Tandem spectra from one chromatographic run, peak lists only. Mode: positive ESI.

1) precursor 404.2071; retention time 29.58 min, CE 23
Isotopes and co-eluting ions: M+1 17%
above 50% of base peak: 59.9571, 63.9063, 63.9315, 141.1016, 190.7832, 203.0713, 309.3535

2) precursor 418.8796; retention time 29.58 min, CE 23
above 50% of base peak: 62.0983, 72.5509, 75.5326, 91.1981, 98.4111, 109.1957, 111.1233, 127.4107, 257.5012, 282.9051, 407.0956

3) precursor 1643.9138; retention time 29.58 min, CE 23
above 50% of base peak: 150.4273, 160.5741, 173.3429, 189.6659, 202.0891, 236.1897, 419.0545, 835.9471, 977.3572, 1024.2362, 1426.0881
15-50%: 164.8882, 221.2891, 512.2129

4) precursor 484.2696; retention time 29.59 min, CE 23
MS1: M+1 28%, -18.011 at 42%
above 50% of base peak: 484.2748
15-50%: 117.9947, 118.8820, 144.9324, 145.9773, 162.1446, 172.8781

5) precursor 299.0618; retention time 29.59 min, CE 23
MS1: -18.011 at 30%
above 50% of base peak: 96.8991, 144.8961, 225.1291

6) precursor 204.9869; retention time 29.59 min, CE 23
above 50% of base peak: 204.9868
below 15%: 63.0771, 71.0720, 88.9783

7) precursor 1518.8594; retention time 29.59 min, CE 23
above 50% of base peak: 199.0721, 202.0890, 254.3829, 273.4527, 326.2759, 445.2667, 817.1011, 1202.6470, 1213.5510, 1422.3519

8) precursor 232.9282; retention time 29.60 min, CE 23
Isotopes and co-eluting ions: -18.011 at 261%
above 50% of base peak: 88.9783, 101.0859, 195.8345

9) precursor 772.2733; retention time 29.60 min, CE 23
above 50% of base peak: 107.9666, 130.0088, 154.0882, 202.0890, 202.8510, 350.8885, 461.9948, 466.3761

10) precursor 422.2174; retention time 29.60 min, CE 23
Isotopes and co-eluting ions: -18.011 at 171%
above 50% of base peak: 65.6744, 72.0970, 117.6271, 119.6743, 143.4528, 229.5288, 241.0770, 301.6299

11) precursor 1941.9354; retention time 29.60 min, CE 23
above 50% of base peak: 234.1566, 465.7284, 537.6042, 602.0250, 679.3588, 767.9210, 992.3025, 1550.9055

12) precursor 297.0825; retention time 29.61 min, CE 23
above 50% of base peak: 51.7695, 52.7317, 54.1907, 56.2056, 80.6965, 101.7825, 120.2051, 126.1739, 180.8844, 233.9272

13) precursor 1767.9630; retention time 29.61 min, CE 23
above 50% of base peak: 197.9941, 202.0889, 212.9571, 263.5441, 277.5825, 332.4578, 800.8871, 1210.0819

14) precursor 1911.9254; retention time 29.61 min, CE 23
above 50% of base peak: 160.0210, 202.0889, 205.7930, 220.0561, 253.6534, 478.1441, 576.8193, 944.4194, 1571.6882

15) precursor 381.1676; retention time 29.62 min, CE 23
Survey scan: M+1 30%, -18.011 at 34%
above 50% of base peak: 381.1670
below 15%: 80.0069, 98.8525, 107.8735, 248.0269, 279.7773, 280.7610, 288.7576, 302.7502, 337.2661

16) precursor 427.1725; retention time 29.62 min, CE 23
above 50% of base peak: 427.1735
15-50%: 306.8020
below 15%: 57.0314, 190.0351

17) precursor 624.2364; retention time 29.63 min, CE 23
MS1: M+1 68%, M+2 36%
above 50% of base peak: 148.1800, 180.9668, 202.0657, 236.8154

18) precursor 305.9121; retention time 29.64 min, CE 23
above 50% of base peak: 51.3405, 62.8458, 65.7947, 66.0614, 70.3684, 85.2033, 104.0154, 112.5543, 155.7474, 184.3529, 185.3981, 205.3383, 303.6553

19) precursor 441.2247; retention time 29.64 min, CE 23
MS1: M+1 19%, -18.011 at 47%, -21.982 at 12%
above 50% of base peak: 441.2250
below 15%: 94.0174, 106.0671, 200.0239, 268.0109, 326.6759

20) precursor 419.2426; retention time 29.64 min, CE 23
above 50% of base peak: 53.0202, 70.0514, 126.9863, 200.2260, 257.9986

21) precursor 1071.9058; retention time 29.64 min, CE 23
above 50% of base peak: 141.0335, 178.8460, 203.9492, 274.8433, 344.9318, 643.9568, 757.3188, 864.2780, 1049.0956

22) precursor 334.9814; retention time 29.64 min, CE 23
above 50% of base peak: 57.9228, 139.8530, 141.1183, 205.0240

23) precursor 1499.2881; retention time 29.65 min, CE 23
above 50% of base peak: 152.9536, 296.7146, 417.8017, 687.8338, 1075.7318

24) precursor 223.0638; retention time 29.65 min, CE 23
above 50% of base peak: 223.0637
15-50%: 89.0407
below 15%: 49.7932, 95.8511, 126.3129

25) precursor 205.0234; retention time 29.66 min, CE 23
above 50% of base peak: 205.0233
below 15%: 59.9720, 88.9780, 148.0246

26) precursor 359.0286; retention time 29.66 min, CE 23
above 50% of base peak: 72.9445, 194.8606, 210.0142, 234.8515, 336.3467

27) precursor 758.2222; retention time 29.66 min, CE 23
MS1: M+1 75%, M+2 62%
above 50% of base peak: 299.0616, 429.0884, 503.1067
15-50%: 239.0952, 281.0508, 355.0695, 359.0280, 415.0357
below 15%: 149.0450, 167.0554, 221.0845, 225.0436, 299.0817, 341.0176

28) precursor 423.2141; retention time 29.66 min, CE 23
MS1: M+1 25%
above 50% of base peak: 423.2137
below 15%: 61.9104, 153.8738, 194.2000, 204.2101, 315.0902, 344.9095, 406.3763

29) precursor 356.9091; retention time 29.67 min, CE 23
above 50% of base peak: 73.0469, 175.2260, 224.7894, 270.1287

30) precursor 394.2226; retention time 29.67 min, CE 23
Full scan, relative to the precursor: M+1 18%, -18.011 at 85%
above 50% of base peak: 50.5713, 52.0869, 52.7846, 59.7779, 59.8592, 60.1882, 67.2235, 82.6619, 84.3722, 86.5750, 146.2583, 154.4387, 331.7187

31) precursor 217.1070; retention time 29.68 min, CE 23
above 50% of base peak: 217.1081
15-50%: 49.9755, 50.0065, 61.9835, 155.0705

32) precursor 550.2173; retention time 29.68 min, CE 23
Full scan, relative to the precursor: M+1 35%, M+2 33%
above 50% of base peak: 76.0343, 87.9973, 322.8569, 496.7005

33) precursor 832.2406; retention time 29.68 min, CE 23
above 50% of base peak: 355.0697
15-50%: 202.0890, 239.0954, 299.0620, 359.0288, 415.0365
below 15%: 127.9831, 141.0521, 198.2474, 221.0845, 281.0529, 337.7276, 429.0910, 741.1113

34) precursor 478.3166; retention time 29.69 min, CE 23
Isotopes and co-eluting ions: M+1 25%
above 50% of base peak: 228.9364, 281.1119, 290.3198, 297.0490, 312.8623, 336.8771

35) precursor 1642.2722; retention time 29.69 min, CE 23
above 50% of base peak: 202.0890, 202.1510, 215.9294, 291.2003, 393.8787, 757.0914, 1433.6656
15-50%: 247.3271, 272.9005, 294.7572

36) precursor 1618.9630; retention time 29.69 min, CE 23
above 50% of base peak: 150.8501, 152.7062, 158.7286, 181.1231, 288.2799, 300.6912, 340.3926, 383.1779, 407.5288, 549.2325, 1071.2524

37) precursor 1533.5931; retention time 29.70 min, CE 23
above 50% of base peak: 153.8390, 155.5980, 160.9646, 170.4181, 196.6675, 202.0890, 206.2098, 210.1770, 327.8842, 557.3093, 623.5637, 942.6818, 1016.2509, 1171.4915

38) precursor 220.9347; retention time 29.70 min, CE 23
above 50% of base peak: 90.9767
15-50%: 69.9379, 131.0292

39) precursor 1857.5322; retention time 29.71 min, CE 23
above 50% of base peak: 202.0891, 527.1801, 648.9446, 664.2941, 1024.2875, 1238.9872

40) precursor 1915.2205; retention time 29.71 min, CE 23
above 50% of base peak: 175.1993, 211.0097, 262.0294, 335.9171, 386.6363, 416.1853, 808.6164, 911.9996, 926.1202, 965.8495, 1393.3560, 1486.6315, 1757.0299

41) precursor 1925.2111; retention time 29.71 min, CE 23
above 50% of base peak: 160.2586, 202.0889, 260.7770, 290.5381, 349.7069, 366.0593, 646.0042, 1474.3235

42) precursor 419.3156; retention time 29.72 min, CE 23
above 50% of base peak: 69.9776, 83.1029, 109.9140, 156.8608, 174.1115, 194.0772, 268.9400

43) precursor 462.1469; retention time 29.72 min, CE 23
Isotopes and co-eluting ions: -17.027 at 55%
above 50% of base peak: 202.0892
15-50%: 199.9235, 355.1134, 414.9152

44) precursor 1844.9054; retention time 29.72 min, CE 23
above 50% of base peak: 155.3847, 164.5098, 202.0659, 220.3791, 231.1065, 268.7004, 276.9055, 555.7703, 1193.0370, 1371.7839, 1759.0490

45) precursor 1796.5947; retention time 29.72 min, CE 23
above 50% of base peak: 171.1530, 202.0889, 385.4742, 432.7601, 588.7136, 622.8058, 834.7742
15-50%: 181.8983, 188.6663, 201.5830, 431.2193, 643.9188

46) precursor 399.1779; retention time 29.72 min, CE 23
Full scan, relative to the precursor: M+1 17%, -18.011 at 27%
above 50% of base peak: 399.1775
below 15%: 100.9952, 139.8219, 169.8947, 175.8249, 178.0457, 350.2459

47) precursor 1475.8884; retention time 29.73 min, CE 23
above 50% of base peak: 193.0560, 249.8947, 263.0779, 268.7737, 276.7869, 501.1566, 539.6520, 669.8174, 863.3242, 927.9227, 1029.7411, 1153.1357, 1229.9064, 1324.5537

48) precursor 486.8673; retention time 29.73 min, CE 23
above 50% of base peak: 104.9339, 134.8714, 140.9500, 175.0148, 278.1747, 302.1083, 424.7466

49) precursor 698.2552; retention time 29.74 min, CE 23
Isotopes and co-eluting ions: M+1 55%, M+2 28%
above 50% of base peak: 78.1055, 80.9479, 90.9769, 207.7775, 239.0952, 295.1020, 305.3809, 369.1228, 606.7568, 637.0904, 661.1194

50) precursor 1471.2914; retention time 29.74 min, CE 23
above 50% of base peak: 202.0890, 205.8363, 368.3263, 1021.2659, 1049.3865, 1063.8300, 1390.9617
15-50%: 222.0106, 432.8922

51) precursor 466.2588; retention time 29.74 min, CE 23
above 50% of base peak: 98.9406, 170.1727, 202.2485, 248.8736, 327.3214, 382.2923, 447.0740

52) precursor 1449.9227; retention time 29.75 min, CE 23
above 50% of base peak: 203.0695, 238.0506, 372.4872, 609.9998

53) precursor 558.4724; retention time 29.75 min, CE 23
above 50% of base peak: 104.9521, 141.1697, 377.0618, 393.9220, 468.8316, 544.9597

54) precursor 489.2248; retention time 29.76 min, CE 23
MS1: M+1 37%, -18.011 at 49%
above 50% of base peak: 489.2245
below 15%: 53.7265, 58.3320, 84.2199, 98.3723, 103.5995, 108.3025, 169.5419, 197.4512, 241.2957

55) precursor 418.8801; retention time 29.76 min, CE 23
above 50% of base peak: 56.7069, 57.0732, 58.6427, 60.1175, 77.7223, 124.7771, 164.9609, 186.3194, 293.6727, 352.1116, 395.5282

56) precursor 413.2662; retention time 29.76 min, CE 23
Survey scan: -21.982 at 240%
above 50% of base peak: 413.2655
15-50%: 74.9013, 97.1209, 378.1764

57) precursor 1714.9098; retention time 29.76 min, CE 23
above 50% of base peak: 170.2035, 170.5963, 217.0858, 327.1830, 413.0358, 472.9260, 586.2635, 643.2837, 760.3163, 828.9651, 1123.2534

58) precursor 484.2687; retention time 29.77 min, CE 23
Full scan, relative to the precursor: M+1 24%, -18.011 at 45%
above 50% of base peak: 54.3932, 65.6489, 76.7408, 77.7359, 81.4625, 88.9783, 127.8634, 142.4837

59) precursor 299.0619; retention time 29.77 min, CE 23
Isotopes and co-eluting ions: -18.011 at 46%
above 50% of base peak: 77.0398, 206.1526, 225.1274

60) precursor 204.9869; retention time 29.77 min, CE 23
above 50% of base peak: 204.9872
below 15%: 47.0277, 53.0462, 88.9779, 137.1528

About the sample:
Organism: Homo sapiens
Acquired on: Thermo Orbitrap Exploris 240
Strain: HFF-hTERT fibroblasts
Time: 24 hours post infection
Treatment: mock infection
Material: cultured fibroblast cells
Sample: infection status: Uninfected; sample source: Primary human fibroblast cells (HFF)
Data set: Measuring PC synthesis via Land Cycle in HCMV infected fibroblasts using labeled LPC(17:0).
